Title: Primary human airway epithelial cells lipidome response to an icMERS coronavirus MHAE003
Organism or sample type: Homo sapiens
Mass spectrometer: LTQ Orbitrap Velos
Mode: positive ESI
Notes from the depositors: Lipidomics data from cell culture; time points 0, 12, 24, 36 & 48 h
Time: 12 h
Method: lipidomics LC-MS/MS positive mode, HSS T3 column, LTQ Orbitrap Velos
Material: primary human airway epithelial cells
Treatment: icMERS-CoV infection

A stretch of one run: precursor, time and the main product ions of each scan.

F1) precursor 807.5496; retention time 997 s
strong (>30%): 563.368 647.426
medium (5-30%): 462.287 479.313 489.296 497.322 507.305 545.357 581.379 591.363 665.436 731.482
weak (<5%): 406.220 629.418 675.422

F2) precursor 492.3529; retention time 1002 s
strong (>30%): 379.457 405.420 474.532
medium (5-30%): 380.460 418.411 436.518 473.575 483.997
weak (<5%): 406.314 447.550

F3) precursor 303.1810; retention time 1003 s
strong (>30%): 190.939 219.246 247.080
medium (5-30%): 123.157 135.097 139.079 163.202 175.216 220.204 257.301 286.257
weak (<5%): 153.172 195.140 258.326 261.300

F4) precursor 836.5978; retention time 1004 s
strong (>30%): 563.368 647.426
medium (5-30%): 207.998 361.249 581.379 629.419 665.436 731.481 749.495

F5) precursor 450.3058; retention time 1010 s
strong (>30%): 405.426
medium (5-30%): 432.503
weak (<5%): 406.445 433.430

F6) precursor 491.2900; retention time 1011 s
strong (>30%): 473.407
medium (5-30%): 363.385 417.346 435.340 474.095
weak (<5%): 419.357

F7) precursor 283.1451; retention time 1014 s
strong (>30%): 223.275 226.786
medium (5-30%): 97.137 113.144 121.021 133.116 135.172 161.101 167.211 169.207 181.003 191.165 195.238

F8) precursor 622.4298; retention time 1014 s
strong (>30%): 135.080 184.073 309.205
medium (5-30%): 103.866 106.917 164.008 173.096 191.105 228.012 253.144 261.008 283.018 285.804 323.259 344.770 412.892 442.240 483.031 509.374 510.368 580.302
weak (<5%): 97.046 244.005 263.267 300.183

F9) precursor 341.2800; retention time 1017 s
strong (>30%): 138.164 285.346
medium (5-30%): 123.124 126.125 127.131 138.944 155.194 168.169 284.339 299.359 324.366
weak (<5%): 81.082 111.966

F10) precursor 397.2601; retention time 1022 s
strong (>30%): 275.246 379.379
medium (5-30%): 149.074 283.213 285.213 323.333 337.340 341.293 351.366 352.415 361.402 378.445
weak (<5%): 153.158 163.155 219.209 233.261 239.240 247.230 255.290 271.300 309.348 339.327 353.419 365.367

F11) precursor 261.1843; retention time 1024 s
strong (>30%): 149.164 177.221 205.105 243.299
medium (5-30%): 139.111 219.267
weak (<5%): 178.105 206.022 225.268 244.261

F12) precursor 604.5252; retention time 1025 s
strong (>30%): 140.143 492.401 604.527
medium (5-30%): 353.265 380.276 465.390
weak (<5%): 277.216

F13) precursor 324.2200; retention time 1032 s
strong (>30%): 168.212 212.230 264.017 279.255
medium (5-30%): 142.100 149.177 151.180 154.131 217.236 280.265 292.361 315.685

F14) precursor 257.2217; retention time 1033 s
strong (>30%): 144.111 170.146
medium (5-30%): 153.187 155.196 170.830 239.296 240.283
weak (<5%): 135.164 172.971 199.039

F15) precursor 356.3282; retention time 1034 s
strong (>30%): 320.389 339.355
medium (5-30%): 137.157 172.218 215.236 272.308 293.334 295.715 300.302 340.197
weak (<5%): 209.110 246.297 269.299 288.259 301.060 309.736 341.358

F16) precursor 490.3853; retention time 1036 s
strong (>30%): 490.384
medium (5-30%): 377.253 378.259
weak (<5%): 140.107 140.143 156.138 223.129 249.145 335.255 361.270

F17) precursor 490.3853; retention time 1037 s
strong (>30%): 377.423 378.423
medium (5-30%): 223.237 335.402 472.508
weak (<5%): 249.278 473.499 474.574

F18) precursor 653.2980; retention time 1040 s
strong (>30%): 597.470 635.495
medium (5-30%): 541.384 579.458 581.575
weak (<5%): 593.659 595.582 636.765

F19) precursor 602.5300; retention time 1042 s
strong (>30%): 463.538 490.564
medium (5-30%): 140.127 448.519 474.535 491.482 503.132 584.504 585.565 593.877
weak (<5%): 351.316 517.406 544.387 594.701

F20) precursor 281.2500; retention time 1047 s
strong (>30%): 123.155 207.226 235.294 264.326
medium (5-30%): 113.148 125.169 135.062 138.970 141.165 147.179 153.202 155.153 165.184 167.193 169.186 177.194 183.198 189.241 193.147 197.200 205.157 211.249 225.281 236.222 238.241 239.281

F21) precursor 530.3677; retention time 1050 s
strong (>30%): 373.319 485.519 512.451
medium (5-30%): 165.063 192.034 209.164 235.169 277.315 336.396 359.429 375.429 389.471 403.460 404.425 467.449 471.443 472.517 486.480 495.494 513.510 522.103
weak (<5%): 253.280 279.340 443.541 470.450 484.534 494.421 521.319

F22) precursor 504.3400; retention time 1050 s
strong (>30%): 103.039
medium (5-30%): 104.042 105.043 108.044 121.064 165.090 166.093 277.217 279.221 375.191 445.233
weak (<5%): 104.107 106.921 147.065 167.095 209.117 211.116 236.118 240.166 278.218 467.989

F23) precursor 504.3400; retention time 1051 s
strong (>30%): 373.382 374.381 375.359 486.533
medium (5-30%): 235.262 487.513
weak (<5%): 103.109 210.254 236.268 322.397 485.690

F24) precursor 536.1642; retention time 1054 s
strong (>30%): 149.044 281.050 299.061 344.975
medium (5-30%): 167.055 221.083 223.063 225.042 239.094 341.017 359.027 415.035 432.374
weak (<5%): 184.073 326.965 391.336

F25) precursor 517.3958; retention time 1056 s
strong (>30%): 431.336 517.396
medium (5-30%): 363.273 388.281 461.333 487.398
weak (<5%): 364.281 444.343

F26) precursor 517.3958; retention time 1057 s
strong (>30%): 431.473 487.542
medium (5-30%): 362.378 364.404 390.456 432.176 461.519 499.537
weak (<5%): 363.443 444.520

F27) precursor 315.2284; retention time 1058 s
strong (>30%): 233.249 297.352
medium (5-30%): 165.193 175.147 201.165 231.292 234.102 255.304 257.295 279.270 298.317
weak (<5%): 191.168 227.201

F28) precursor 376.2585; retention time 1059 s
strong (>30%): 255.296 358.392
medium (5-30%): 292.283 293.284 302.303 317.216 318.268 320.387 331.384 340.394 357.417 359.357
weak (<5%): 239.271 246.067 250.264 264.310 291.279 313.389 316.361 319.312 332.403 334.343 342.314 348.290

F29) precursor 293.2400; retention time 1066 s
strong (>30%): 165.204 181.234 196.239 209.251 237.270 257.311
medium (5-30%): 149.164 153.098 164.083 166.094 205.257 207.039 210.190 217.218 249.066

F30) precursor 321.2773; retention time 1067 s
strong (>30%): 123.097 181.074 191.239 197.233 205.246 211.184 221.246 233.741 275.332 279.245 293.360 302.285 304.189
